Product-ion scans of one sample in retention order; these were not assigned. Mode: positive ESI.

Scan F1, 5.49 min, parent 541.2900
|ProductMz|Height|
|---:|---:|
|195.1607|5|
|239.1648|10|
|239.7940|2|
|271.2868|11|
|285.2644|3|
|315.2686|23|
|477.4373|5|
|508.6190|3|
|509.4706|100|
|510.2869|4|
|523.5955|5|
|524.4046|3|

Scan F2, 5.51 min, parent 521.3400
|ProductMz|Height|
|---:|---:|
|123.0690|13|
|197.1192|11|
|215.2389|13|
|263.2488|12|
|295.3023|28|
|339.2988|80|
|427.4966|34|
|445.3584|38|
|447.4623|11|
|463.4855|21|
|485.5844|77|
|489.4757|100|
|503.4168|74|
|504.5060|22|

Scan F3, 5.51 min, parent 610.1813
|ProductMz|Height|
|---:|---:|
|149.0444|19|
|167.0548|7|
|184.0730|3|
|221.0835|27|
|225.0421|3|
|239.0941|18|
|281.0502|12|
|285.0088|33|
|299.0609|23|
|344.9750|6|
|355.0687|100|
|400.9837|11|
|415.0356|9|
|418.9940|10|

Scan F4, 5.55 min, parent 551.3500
|ProductMz|Height|
|---:|---:|
|123.1457|16|
|215.2428|18|
|325.3796|15|
|423.4140|29|
|439.4905|31|
|441.4750|14|
|475.3694|37|
|477.5800|32|
|487.5474|17|
|493.5668|48|
|495.4646|99|
|519.4288|48|
|533.3799|100|
|534.4375|25|

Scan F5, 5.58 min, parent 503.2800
|ProductMz|Height|
|---:|---:|
|181.1595|11|
|195.1472|46|
|239.2560|16|
|253.2928|57|
|255.2626|11|
|297.3163|13|
|311.3447|59|
|313.3829|12|
|369.3775|27|
|371.3824|44|
|429.4367|100|
|443.4706|45|
|471.4887|21|
|485.4969|16|

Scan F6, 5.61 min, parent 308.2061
|ProductMz|Height|
|---:|---:|
|109.0951|4|
|153.1518|4|
|153.8296|3|
|183.0497|3|
|201.2365|2|
|204.1760|7|
|220.2604|3|
|251.2751|11|
|263.3154|9|
|272.1937|6|
|273.1271|5|
|276.3278|23|
|289.1536|5|
|290.3393|100|

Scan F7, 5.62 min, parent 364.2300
|ProductMz|Height|
|---:|---:|
|99.0772|18|
|113.0889|55|
|123.1600|35|
|143.1092|39|
|144.1520|15|
|157.1498|14|
|171.1424|24|
|227.1383|35|
|283.2562|30|
|301.2397|34|
|319.2968|54|
|329.3233|17|
|346.2678|100|
|347.2912|39|

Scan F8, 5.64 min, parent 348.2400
|ProductMz|Height|
|---:|---:|
|123.1059|25|
|139.0662|17|
|167.2085|12|
|185.1974|17|
|215.1154|17|
|227.2664|19|
|267.2430|17|
|285.2670|62|
|303.2199|89|
|305.2814|22|
|316.3352|20|
|330.4023|100|
|331.3446|67|
|331.9656|12|

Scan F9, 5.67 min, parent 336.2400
|ProductMz|Height|
|---:|---:|
|121.1588|9|
|136.0895|6|
|139.1307|15|
|165.2110|4|
|187.2255|5|
|262.3162|39|
|273.2532|91|
|273.9715|5|
|291.3380|5|
|295.3497|5|
|300.3565|7|
|301.2298|5|
|318.3684|100|
|319.2747|20|

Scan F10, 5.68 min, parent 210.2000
|ProductMz|Height|
|---:|---:|
|138.1733|100|
|138.8524|6|
|153.1225|16|
|154.0130|2|
|193.1068|6|

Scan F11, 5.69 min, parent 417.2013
|ProductMz|Height|
|---:|---:|
|265.2307|21|
|329.2845|39|
|339.9654|15|
|353.3387|43|
|354.1995|16|
|359.2252|19|
|370.4171|32|
|371.4063|45|
|372.4003|37|
|381.4611|20|
|385.4376|33|
|387.3890|17|
|399.3996|100|
|400.3535|55|

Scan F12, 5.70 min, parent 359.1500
|ProductMz|Height|
|---:|---:|
|97.0676|13|
|105.0857|5|
|109.0878|4|
|127.0522|28|
|145.0875|17|
|219.1978|7|
|231.1532|8|
|249.2091|36|
|251.1661|100|
|251.9081|11|
|267.2334|60|
|313.3382|4|
|341.2804|45|
|342.2591|4|

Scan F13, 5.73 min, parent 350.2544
|ProductMz|Height|
|---:|---:|
|97.0976|10|
|99.0917|13|
|101.1026|6|
|111.1070|13|
|113.0549|5|
|115.1562|10|
|287.3306|25|
|293.3476|4|
|304.3705|3|
|305.3668|13|
|315.3185|14|
|318.2582|7|
|332.3893|100|
|333.3401|26|

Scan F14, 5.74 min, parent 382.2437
|ProductMz|Height|
|---:|---:|
|127.1115|4|
|138.1377|4|
|181.0254|6|
|208.2579|6|
|220.0389|7|
|231.2598|15|
|273.3391|4|
|308.3716|8|
|319.3685|11|
|338.2939|7|
|363.7808|11|
|364.4196|100|
|365.3373|58|
|367.3763|6|

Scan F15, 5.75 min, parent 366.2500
|ProductMz|Height|
|---:|---:|
|295.1866|7|
|296.1901|7|
|320.1961|13|
|321.1992|100|

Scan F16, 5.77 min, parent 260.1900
|ProductMz|Height|
|---:|---:|
|120.1469|11|
|160.1440|92|
|168.1525|2|
|190.1001|3|
|197.2397|6|
|204.1983|9|
|214.1823|3|
|215.2747|11|
|225.1954|16|
|226.1462|4|
|228.2868|12|
|242.2995|23|
|243.2393|100|
|244.1656|3|

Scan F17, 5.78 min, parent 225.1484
|ProductMz|Height|
|---:|---:|
|113.1439|2|
|115.1460|3|
|147.1795|5|
|153.1985|2|
|163.0833|3|
|168.2025|2|
|182.2304|2|
|183.2187|4|
|189.1375|11|
|193.1701|22|
|207.2549|100|

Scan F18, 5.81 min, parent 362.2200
|ProductMz|Height|
|---:|---:|
|97.0830|25|
|99.0676|29|
|123.0682|32|
|139.0168|13|
|155.1160|12|
|157.0106|15|
|255.2646|26|
|281.3491|11|
|285.3010|28|
|299.2992|68|
|317.3463|53|
|327.2271|52|
|344.3227|100|
|345.2398|66|

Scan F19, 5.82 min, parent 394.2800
|ProductMz|Height|
|---:|---:|
|97.1243|13|
|99.1300|18|
|111.0724|8|
|121.1530|10|
|123.1409|12|
|125.1216|12|
|141.0786|8|
|171.1260|9|
|292.2388|12|
|297.2483|19|
|331.2277|19|
|349.3184|15|
|376.3564|65|
|377.3689|100|

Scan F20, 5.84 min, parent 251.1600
|ProductMz|Height|
|---:|---:|
|113.1109|11|
|119.0950|8|
|123.0876|36|
|129.1124|11|
|149.1205|9|
|154.1495|6|
|167.1208|18|
|175.1612|8|
|191.2174|16|
|209.2366|24|
|215.1998|16|
|223.2231|9|
|233.1946|100|
|233.9780|8|

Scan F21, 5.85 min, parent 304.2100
|ProductMz|Height|
|---:|---:|
|132.1383|8|
|148.0687|7|
|169.2119|12|
|185.2400|11|
|205.1842|8|
|211.1105|12|
|213.2613|9|
|244.2826|8|
|246.3037|9|
|259.3135|20|
|268.2664|14|
|269.3036|14|
|272.1326|37|
|287.2553|100|

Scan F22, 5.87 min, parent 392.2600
|ProductMz|Height|
|---:|---:|
|97.1266|18|
|99.1033|21|
|111.0863|15|
|113.0908|37|
|123.0672|17|
|137.1734|10|
|149.1849|13|
|157.1770|25|
|293.3590|19|
|295.3360|14|
|329.2681|100|
|347.4151|11|
|357.2726|18|
|375.3364|31|

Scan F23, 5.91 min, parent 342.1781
|ProductMz|Height|
|---:|---:|
|110.9184|15|
|141.1538|9|
|155.2044|8|
|219.2306|15|
|236.2808|21|
|249.1991|8|
|258.3091|11|
|265.3013|18|
|279.3000|49|
|297.3163|100|
|298.1748|11|
|307.3269|37|
|324.3869|57|
|325.2970|94|

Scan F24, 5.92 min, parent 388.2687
|ProductMz|Height|
|---:|---:|
|113.0940|9|
|137.1066|8|
|141.0833|5|
|167.2085|6|
|179.2170|5|
|207.2399|8|
|225.2730|14|
|291.3530|5|
|314.3703|13|
|325.3265|100|
|343.3220|45|
|353.3731|12|
|370.3913|21|
|371.3671|63|

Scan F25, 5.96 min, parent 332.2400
|ProductMz|Height|
|---:|---:|
|101.0950|4|
|109.0994|8|
|113.0487|33|
|141.1781|4|
|151.1531|24|
|169.1917|100|
|171.0187|5|
|251.2875|5|
|258.2634|38|
|269.2357|24|
|287.2506|24|
|297.1896|4|
|314.2637|41|
|315.2396|32|

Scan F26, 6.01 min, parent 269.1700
|ProductMz|Height|
|---:|---:|
|95.1237|4|
|115.0604|7|
|123.1657|100|
|138.1677|8|
|139.1001|5|
|151.1729|13|
|181.1631|13|
|183.2317|5|
|191.2474|9|
|213.2427|5|
|221.9510|5|
|224.1560|8|
|237.2501|26|
|241.2981|17|

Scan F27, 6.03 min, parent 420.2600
|ProductMz|Height|
|---:|---:|
|97.1282|20|
|113.1052|21|
|123.0779|26|
|157.1322|19|
|235.1934|20|
|321.3601|21|
|339.3967|31|
|341.4182|31|
|357.3045|57|
|362.4062|26|
|375.3915|88|
|385.4200|35|
|402.4365|99|
|403.3821|100|

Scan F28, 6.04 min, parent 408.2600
|ProductMz|Height|
|---:|---:|
|88.1177|14|
|99.1109|29|
|111.1452|14|
|123.0992|20|
|157.1870|18|
|334.4053|18|
|345.3146|100|
|362.4409|17|
|363.3228|42|
|373.2347|14|
|376.3500|21|
|389.4678|15|
|390.3731|88|
|391.3026|48|

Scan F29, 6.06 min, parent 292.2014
|ProductMz|Height|
|---:|---:|
|154.1726|5|
|168.2048|6|
|204.2271|6|
|207.2097|6|
|209.2021|100|
|209.9919|17|
|215.0973|6|
|218.2156|29|
|221.0887|8|
|233.1699|5|
|257.2679|7|
|273.2837|7|
|274.3108|84|
|275.3070|32|

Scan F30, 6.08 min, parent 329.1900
|ProductMz|Height|
|---:|---:|
|98.9839|100|
|102.0909|18|
|123.0410|59|
|139.0729|43|
|140.1059|23|
|149.0577|21|
|181.0836|41|
|193.1198|16|
|213.1098|44|
|213.9560|18|
|228.1211|30|
|255.1125|96|
|269.1346|32|
|297.1226|90|

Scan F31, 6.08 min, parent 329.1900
|ProductMz|Height|
|---:|---:|
|123.0811|18|
|169.1880|16|
|195.1951|12|
|197.2069|12|
|228.2473|41|
|229.2786|13|
|251.2231|13|
|253.0661|28|
|255.2289|23|
|269.2566|36|
|271.2789|13|
|284.3163|22|
|297.2181|100|
|311.2925|78|

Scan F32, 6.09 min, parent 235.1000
|ProductMz|Height|
|---:|---:|
|113.0433|3|
|119.1209|11|
|121.0957|4|
|177.1846|3|
|178.0501|2|
|189.2205|6|
|193.1468|25|
|193.7704|3|
|217.1939|100|
|217.9649|15|

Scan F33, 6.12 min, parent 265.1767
|ProductMz|Height|
|---:|---:|
|119.0891|14|
|123.1257|7|
|129.1417|11|
|136.9951|7|
|149.1298|7|
|167.1270|6|
|191.2358|6|
|195.1804|43|
|205.0478|6|
|207.1826|18|
|219.1542|13|
|233.2369|92|
|247.1818|100|
|248.0996|6|

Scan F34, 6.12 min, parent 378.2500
|ProductMz|Height|
|---:|---:|
|140.1431|17|
|239.1972|18|
|262.1178|4|
|265.2142|5|
|266.2082|7|
|277.1545|7|
|292.2013|47|
|294.1890|5|
|303.1884|6|
|318.1779|2|
|332.2325|7|
|359.2529|3|
|360.2272|100|

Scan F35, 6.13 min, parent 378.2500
|ProductMz|Height|
|---:|---:|
|113.0459|3|
|140.0995|5|
|239.2457|22|
|262.2751|4|
|265.3022|4|
|292.2976|100|
|294.2603|4|
|315.3159|2|
|318.2723|2|
|332.2491|3|
|333.3273|5|
|343.3983|3|
|360.3372|80|
|361.2663|40|

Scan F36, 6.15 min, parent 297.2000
|ProductMz|Height|
|---:|---:|
|179.0068|3|
|181.1425|3|
|219.2216|12|
|223.2201|6|
|227.2873|2|
|237.2541|10|
|239.2492|6|
|261.2526|7|
|265.2835|100|
|266.1684|3|
|267.2489|2|
|279.2736|67|
|279.9687|8|

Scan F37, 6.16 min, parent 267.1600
|ProductMz|Height|
|---:|---:|
|121.1480|4|
|123.0906|8|
|139.1101|5|
|169.1449|19|
|197.1939|3|
|207.2592|7|
|209.2055|16|
|211.2411|3|
|221.2516|9|
|231.2112|8|
|235.1588|5|
|239.2607|3|
|249.2500|100|
|250.1727|3|

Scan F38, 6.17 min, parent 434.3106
|ProductMz|Height|
|---:|---:|
|99.1156|26|
|123.1116|35|
|157.0685|26|
|334.3587|73|
|335.2838|99|
|353.3339|32|
|371.3794|78|
|374.2749|27|
|376.3239|38|
|389.3310|63|
|399.3808|53|
|402.3041|34|
|416.3690|100|
|417.3553|94|

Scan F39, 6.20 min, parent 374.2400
|ProductMz|Height|
|---:|---:|
|97.1332|6|
|99.1303|6|
|123.1619|6|
|183.0128|7|
|271.2757|8|
|291.2234|57|
|293.3455|11|
|297.3281|8|
|311.3047|100|
|318.3212|14|
|329.3407|36|
|339.3291|16|
|342.2319|14|
|357.3312|54|

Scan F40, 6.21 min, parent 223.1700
|ProductMz|Height|
|---:|---:|
|125.0979|10|
|127.1588|33|
|137.1373|16|
|139.1747|12|
|147.1698|75|
|148.0244|7|
|149.1730|31|
|153.1319|30|
|167.1577|20|
|177.1981|47|
|181.1927|100|
|181.9950|8|
|193.0804|5|
|195.1843|11|

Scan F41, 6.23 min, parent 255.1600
|ProductMz|Height|
|---:|---:|
|123.1505|10|
|140.1562|12|
|141.1120|8|
|154.1476|35|
|155.1374|9|
|181.1798|10|
|193.2026|12|
|194.2267|14|
|195.2025|32|
|196.2032|10|
|223.1945|15|
|236.2237|19|
|237.2603|100|
|238.2166|42|

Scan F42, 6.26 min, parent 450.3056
|ProductMz|Height|
|---:|---:|
|123.1178|40|
|345.3661|18|
|353.3641|17|
|362.3459|15|
|363.3874|17|
|369.3140|24|
|387.3369|80|
|391.4425|24|
|392.3532|75|
|405.2688|61|
|415.3984|20|
|418.4158|17|
|432.3124|100|
|433.3671|26|

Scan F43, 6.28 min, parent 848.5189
|ProductMz|Height|
|---:|---:|
|199.1612|10|
|225.2860|3|
|331.2882|5|
|375.2997|4|
|503.5471|5|
|529.5288|3|
|573.5319|3|
|591.5557|5|
|635.6276|3|
|661.5895|8|
|679.6823|7|
|749.6204|17|
|767.6448|100|
|768.6206|3|

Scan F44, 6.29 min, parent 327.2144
|ProductMz|Height|
|---:|---:|
|153.1902|3|
|154.8183|3|
|195.1303|4|
|209.2022|3|
|211.2260|4|
|225.1651|4|
|251.1139|8|
|259.2248|3|
|271.3242|3|
|281.2961|11|
|282.3417|8|
|295.3304|100|
|296.0477|9|
|309.3649|54|

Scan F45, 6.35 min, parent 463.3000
|ProductMz|Height|
|---:|---:|
|123.0930|12|
|181.1404|19|
|353.4283|15|
|361.2799|13|
|369.4065|100|
|384.4754|14|
|387.4006|61|
|400.4189|35|
|405.4019|89|
|418.3657|39|
|431.3924|21|
|438.9636|13|
|445.4300|88|
|446.3373|67|

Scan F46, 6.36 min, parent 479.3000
|ProductMz|Height|
|---:|---:|
|292.3415|12|
|306.7053|15|
|350.7580|30|
|391.4019|29|
|392.4045|100|
|394.8288|26|
|403.3964|17|
|415.3735|34|
|421.4601|22|
|438.9106|95|
|447.4512|51|
|449.4825|12|
|461.4413|40|
|463.4962|15|

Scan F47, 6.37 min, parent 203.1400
|ProductMz|Height|
|---:|---:|
|74.0968|100|
|112.0967|16|
|113.1358|8|
|123.1321|9|
|140.1370|21|
|143.1286|5|
|145.1836|4|
|155.1957|85|
|156.1261|7|
|157.1721|3|
|161.1385|6|
|170.1766|13|
|175.2042|11|
|185.1927|14|

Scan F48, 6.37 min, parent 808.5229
|ProductMz|Height|
|---:|---:|
|109.1009|4|
|117.0908|2|
|133.0855|9|
|183.1374|2|
|199.1324|100|
|213.1480|21|
|225.1477|10|
|243.1584|2|

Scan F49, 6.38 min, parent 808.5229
|ProductMz|Height|
|---:|---:|
|199.1730|25|
|225.2051|4|
|243.2234|3|
|331.3214|10|
|357.3335|3|
|375.3069|4|
|463.4455|3|
|533.4797|4|
|551.5627|3|
|621.5364|5|
|639.4702|7|
|709.5997|11|
|727.6063|100|
|728.4850|2|

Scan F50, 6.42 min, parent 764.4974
|ProductMz|Height|
|---:|---:|
|199.1669|22|
|225.2155|4|
|243.1752|3|
|331.2238|12|
|375.3441|4|
|419.3619|3|
|463.2863|2|
|489.5052|2|
|507.4455|4|
|577.5206|5|
|595.4668|8|
|665.5894|11|
|683.5620|100|
|723.8553|3|

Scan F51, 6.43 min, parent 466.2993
|ProductMz|Height|
|---:|---:|
|99.0903|18|
|123.1136|28|
|137.0999|15|
|157.1424|18|
|369.2846|45|
|385.3363|18|
|392.3703|37|
|393.4056|21|
|403.3159|51|
|408.4193|18|
|419.4224|15|
|421.3348|29|
|448.4542|100|
|449.3242|38|

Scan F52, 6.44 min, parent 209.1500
|ProductMz|Height|
|---:|---:|
|109.1206|4|
|121.1616|2|
|123.1133|2|
|125.1268|4|
|135.1273|10|
|139.1710|3|
|151.1494|11|
|153.0508|4|
|167.2155|5|
|173.1810|9|
|177.1447|4|
|180.2222|12|
|181.2181|48|
|191.1924|100|

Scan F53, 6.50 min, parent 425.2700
|ProductMz|Height|
|---:|---:|
|175.1829|2|
|351.4296|2|
|354.3974|2|
|365.3982|4|
|367.4024|2|
|379.4519|7|
|380.4309|11|
|390.4132|8|
|407.4405|8|
|408.4502|100|
|409.2789|4|

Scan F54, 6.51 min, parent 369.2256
|ProductMz|Height|
|---:|---:|
|123.0938|17|
|183.1485|17|
|237.1176|22|
|253.2323|16|
|293.2872|19|
|295.2883|54|
|305.3454|17|
|309.2831|46|
|311.2981|29|
|323.3717|20|
|337.3614|50|
|350.4220|13|
|351.3701|100|
|352.3754|50|

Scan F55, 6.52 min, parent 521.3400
|ProductMz|Height|
|---:|---:|
|123.1522|25|
|157.1673|14|
|181.1849|34|
|215.1402|75|
|339.3964|34|
|409.4181|21|
|427.3518|31|
|445.3756|100|
|461.3927|14|
|462.6960|14|
|463.4708|84|
|489.4243|55|
|503.5301|89|
|504.5097|19|

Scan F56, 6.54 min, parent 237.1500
|ProductMz|Height|
|---:|---:|
|115.1175|14|
|123.1408|3|
|137.1508|2|
|163.1948|6|
|167.1908|2|
|179.1877|12|
|181.1987|3|
|193.2294|4|
|195.1119|18|
|201.2130|3|
|219.2057|100|
|219.8505|15|

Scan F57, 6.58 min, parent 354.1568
|ProductMz|Height|
|---:|---:|
|103.1257|17|
|175.1610|12|
|204.2094|7|
|222.2371|16|
|291.2757|33|
|293.2757|11|
|295.2455|8|
|296.3544|18|
|309.2487|36|
|318.3660|10|
|322.3377|10|
|335.4055|16|
|336.3140|100|
|337.2732|19|

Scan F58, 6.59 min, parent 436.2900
|ProductMz|Height|
|---:|---:|
|123.1345|3|
|372.3831|12|
|373.3859|100|
|373.9902|7|
|378.4615|4|
|391.4141|21|
|418.4509|21|
|419.3431|4|

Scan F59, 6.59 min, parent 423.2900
|ProductMz|Height|
|---:|---:|
|277.1758|3|
|292.2015|26|
|332.2323|2|
|360.2273|44|
|378.2379|100|

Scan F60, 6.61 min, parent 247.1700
|ProductMz|Height|
|---:|---:|
|125.1480|5|
|149.1717|29|
|151.1811|4|
|173.1576|43|
|173.8791|5|
|175.1845|7|
|185.1571|6|
|190.0416|3|
|205.2460|66|
|206.0921|4|
|211.2519|5|
|219.2448|64|
|220.0197|4|
|229.2731|100|

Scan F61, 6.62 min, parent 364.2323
|ProductMz|Height|
|---:|---:|
|164.1059|2|
|178.1218|2|
|219.0912|7|
|224.1856|2|
|247.0860|31|
|280.1649|6|
|292.2013|15|
|336.1486|30|
|346.2478|100|

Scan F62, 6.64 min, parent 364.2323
|ProductMz|Height|
|---:|---:|
|247.1838|17|
|248.1035|2|
|276.3076|2|
|280.3045|8|
|292.3257|14|
|292.9767|3|
|319.3183|4|
|329.3936|4|
|336.3470|13|
|346.4085|100|
|347.3368|13|

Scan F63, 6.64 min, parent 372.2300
|ProductMz|Height|
|---:|---:|
|269.2569|3|
|270.2631|3|
|288.2619|100|
|289.2204|8|
|291.3162|2|
|309.2906|15|
|312.2393|3|
|326.3869|4|
|327.2920|23|
|328.2408|2|
|337.3747|3|
|354.2716|35|
|355.2894|34|

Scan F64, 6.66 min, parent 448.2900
|ProductMz|Height|
|---:|---:|
|111.0231|2|
|283.2720|100|
|283.9988|7|
|318.3497|2|
|385.4013|13|
|390.4465|2|
|401.6963|5|
|403.2575|61|
|416.4461|2|
|430.4867|6|
|431.3862|5|

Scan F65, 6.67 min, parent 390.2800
|ProductMz|Height|
|---:|---:|
|113.0889|9|
|123.1283|15|
|125.1552|8|
|139.1818|9|
|151.1863|9|
|169.1893|53|
|209.2342|15|
|288.2121|6|
|327.3536|23|
|345.3657|22|
|358.3639|7|
|360.4240|6|
|372.3650|100|
|373.3760|29|

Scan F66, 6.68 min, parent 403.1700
|ProductMz|Height|
|---:|---:|
|265.2147|9|
|266.2057|15|
|267.2715|19|
|283.2476|15|
|329.3218|5|
|339.3930|6|
|340.3710|6|
|347.3437|5|
|357.4323|13|
|358.4008|15|
|371.3905|11|
|384.4531|12|
|385.3583|100|
|386.4330|22|

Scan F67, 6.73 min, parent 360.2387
|ProductMz|Height|
|---:|---:|
|113.1417|9|
|123.1471|10|
|125.0020|7|
|183.1474|7|
|251.2724|9|
|276.3401|7|
|283.3043|9|
|297.2868|61|
|314.3763|7|
|315.3410|43|
|316.3829|11|
|325.3074|24|
|342.3941|100|
|343.3855|65|

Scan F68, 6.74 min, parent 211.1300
|ProductMz|Height|
|---:|---:|
|123.1509|5|
|127.1412|7|
|135.1068|2|
|141.1576|3|
|147.1345|13|
|151.1931|12|
|153.1494|18|
|175.1733|22|
|192.0862|3|
|193.1914|100|
|194.1684|5|

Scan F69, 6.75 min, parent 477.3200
|ProductMz|Height|
|---:|---:|
|216.0711|51|
|262.1523|30|
|372.4158|41|
|413.3880|20|
|414.4457|21|
|419.3542|42|
|431.4412|19|
|432.4508|40|
|442.4490|22|
|445.4207|36|
|447.4326|26|
|458.4073|35|
|459.5312|100|
|460.4398|44|

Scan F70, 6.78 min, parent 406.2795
|ProductMz|Height|
|---:|---:|
|95.0963|12|
|97.0865|11|
|123.1658|17|
|125.1364|10|
|276.3198|21|
|304.2563|100|
|343.3157|45|
|348.3871|10|
|360.3150|34|
|361.3062|89|
|374.3600|14|
|378.4354|28|
|388.3957|70|
|389.3773|46|

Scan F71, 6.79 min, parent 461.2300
|ProductMz|Height|
|---:|---:|
|216.2161|85|
|217.2546|16|
|246.3101|100|
|247.3046|14|
|328.3146|12|
|397.4190|17|
|398.4367|19|
|401.4549|13|
|403.4350|17|
|416.4079|26|
|429.4322|22|
|443.4636|55|
|444.4294|15|
|452.9961|12|

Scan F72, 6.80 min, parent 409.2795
|ProductMz|Height|
|---:|---:|
|292.3627|6|
|293.2940|11|
|294.2707|7|
|333.3257|4|
|336.4063|2|
|347.3048|2|
|350.3134|2|
|352.3396|2|
|365.3339|10|
|378.4023|3|
|391.4406|3|
|392.4004|17|
|393.3685|100|
|394.1957|3|

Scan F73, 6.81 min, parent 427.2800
|ProductMz|Height|
|---:|---:|
|123.1474|8|
|140.1552|13|
|235.2933|8|
|258.1949|40|
|269.2400|17|
|292.2856|86|
|295.2199|10|
|328.2246|7|
|353.3017|15|
|367.3233|11|
|380.4095|100|
|382.4003|6|
|409.4023|20|
|410.3658|15|

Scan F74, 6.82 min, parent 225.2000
|ProductMz|Height|
|---:|---:|
|113.1070|4|
|123.1507|3|
|133.0964|3|
|151.1876|7|
|153.1298|3|
|155.1334|20|
|161.1866|2|
|167.1299|5|
|169.1349|6|
|179.1743|7|
|183.1694|4|
|189.1926|12|
|193.1519|16|
|207.2374|100|

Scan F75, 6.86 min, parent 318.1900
|ProductMz|Height|
|---:|---:|
|99.1135|8|
|101.1374|6|
|113.0679|23|
|123.1390|6|
|127.1239|11|
|169.0886|6|
|171.1322|100|
|171.9960|7|
|188.0225|7|
|227.1348|7|
|254.9985|23|
|286.3443|6|
|300.2814|31|
|301.2659|44|

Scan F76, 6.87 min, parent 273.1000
|ProductMz|Height|
|---:|---:|
|149.1275|3|
|187.1807|2|
|199.1439|2|
|203.1378|15|
|213.1162|100|
|214.0706|7|
|215.1555|6|
|227.1641|3|
|229.2282|2|
|231.2381|4|
|241.1819|3|
|245.2009|7|
|255.2685|20|
|256.3006|3|

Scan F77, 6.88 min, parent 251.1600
|ProductMz|Height|
|---:|---:|
|113.0605|4|
|123.1506|37|
|154.1721|5|
|175.2153|6|
|177.1952|6|
|181.2328|4|
|187.2411|8|
|195.2055|10|
|205.2394|17|
|209.2276|9|
|215.2314|16|
|223.2675|7|
|233.2227|100|
|234.2198|10|

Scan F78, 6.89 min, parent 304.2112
|ProductMz|Height|
|---:|---:|
|113.0635|29|
|123.1582|77|
|136.1147|14|
|142.1128|14|
|160.1681|100|
|167.0995|36|
|179.9181|15|
|188.9554|17|
|231.2427|24|
|259.2901|49|
|269.2899|84|
|272.2250|14|
|297.9926|12|

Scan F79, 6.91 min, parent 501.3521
|ProductMz|Height|
|---:|---:|
|184.1534|10|
|237.2207|9|
|255.1977|9|
|318.3297|9|
|369.3834|8|
|383.3046|9|
|427.3108|18|
|440.4166|23|
|441.2745|100|
|443.4278|11|
|456.3701|15|
|469.4099|12|
|483.4611|34|
|484.4868|38|

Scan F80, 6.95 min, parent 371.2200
|ProductMz|Height|
|---:|---:|
|195.0357|5|
|326.1620|100|
|340.0038|3|
|354.1568|11|

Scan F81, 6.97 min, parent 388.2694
|ProductMz|Height|
|---:|---:|
|113.1479|4|
|123.1341|6|
|127.1373|5|
|281.2355|3|
|282.3051|7|
|307.3730|4|
|309.3251|20|
|325.3462|100|
|328.3979|4|
|332.3080|4|
|343.3170|92|
|353.3531|6|
|370.4128|36|
|371.3753|35|

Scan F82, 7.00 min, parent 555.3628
|ProductMz|Height|
|---:|---:|
|166.1885|3|
|196.1939|5|
|216.1529|6|
|298.2701|50|
|341.3432|11|
|423.4544|100|
|495.3914|2|
|497.5097|2|
|523.4916|2|
|537.4709|4|

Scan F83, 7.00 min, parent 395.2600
|ProductMz|Height|
|---:|---:|
|140.1431|4|
|165.0884|4|
|195.0985|3|
|266.1491|44|
|308.1960|100|
|309.1990|11|
|310.1754|3|
|311.1791|4|
|324.2204|3|
|332.1960|30|
|332.2405|3|
|350.2065|62|
|359.2074|4|
|377.1809|5|

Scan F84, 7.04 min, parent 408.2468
|ProductMz|Height|
|---:|---:|
|292.3237|100|
|292.9928|12|
|308.3489|7|
|332.3965|33|
|360.4009|13|
|361.3958|7|
|362.3604|7|
|363.3737|7|
|373.3872|3|
|390.4355|8|
|391.3871|4|

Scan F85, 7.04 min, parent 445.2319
|ProductMz|Height|
|---:|---:|
|239.2631|11|
|255.2761|15|
|295.3417|67|
|329.3913|21|
|339.3268|12|
|361.4025|8|
|376.4004|16|
|377.3804|18|
|381.3593|13|
|385.3258|11|
|387.4153|10|
|413.4152|15|
|427.4373|44|
|429.1398|100|

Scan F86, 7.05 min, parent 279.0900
|ProductMz|Height|
|---:|---:|
|136.9993|3|
|149.1555|7|
|171.8707|3|
|183.2288|4|
|193.1437|9|
|205.1653|25|
|207.1790|3|
|219.2477|8|
|221.1939|18|
|222.2468|5|
|223.2508|7|
|225.2721|4|
|243.2325|15|
|261.2731|100|

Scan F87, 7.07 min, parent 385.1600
|ProductMz|Height|
|---:|---:|
|95.1223|3|
|119.1390|10|
|231.2070|8|
|249.2386|100|
|249.8502|14|
|265.2666|14|
|325.3671|3|
|366.3949|3|
|367.3708|57|
|368.3885|8|

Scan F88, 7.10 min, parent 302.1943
|ProductMz|Height|
|---:|---:|
|113.0057|6|
|198.1727|8|
|228.2371|5|
|230.2690|6|
|244.2890|13|
|256.7140|14|
|270.2691|21|
|274.1376|6|
|275.2985|14|
|284.2803|60|
|285.3000|100|
|287.3517|10|
|288.2409|6|
|293.7519|5|

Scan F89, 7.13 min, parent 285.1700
|ProductMz|Height|
|---:|---:|
|119.0489|100|
|120.0521|51|
|121.0555|19|
|123.0799|8|
|137.0589|7|
|163.0744|13|
|164.1069|9|
|172.1325|7|
|177.0541|9|
|209.1531|12|
|210.1565|12|
|229.0615|8|
|267.1140|34|
|268.2259|7|

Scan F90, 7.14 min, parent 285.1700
|ProductMz|Height|
|---:|---:|
|111.0623|6|
|119.0543|7|
|120.0862|4|
|121.1564|6|
|161.1808|4|
|167.0980|9|
|225.2572|11|
|229.1653|6|
|239.1957|11|
|243.2631|8|
|249.2691|8|
|266.2588|6|
|267.2549|100|
|268.3090|13|

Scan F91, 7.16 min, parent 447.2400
|ProductMz|Height|
|---:|---:|
|171.1873|12|
|181.1748|6|
|289.2872|4|
|311.2518|5|
|360.2809|5|
|384.3848|8|
|387.3976|6|
|388.3156|12|
|389.4499|5|
|390.3816|5|
|402.3592|100|
|429.4498|13|
|430.4247|8|
|431.2361|14|

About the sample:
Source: Homo sapiens
Instrument: LTQ Orbitrap Velos
Method: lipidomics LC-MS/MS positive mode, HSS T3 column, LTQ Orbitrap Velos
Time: 36 h
Material: primary human airway epithelial cells
Treatment: icMERS-CoV infection
Data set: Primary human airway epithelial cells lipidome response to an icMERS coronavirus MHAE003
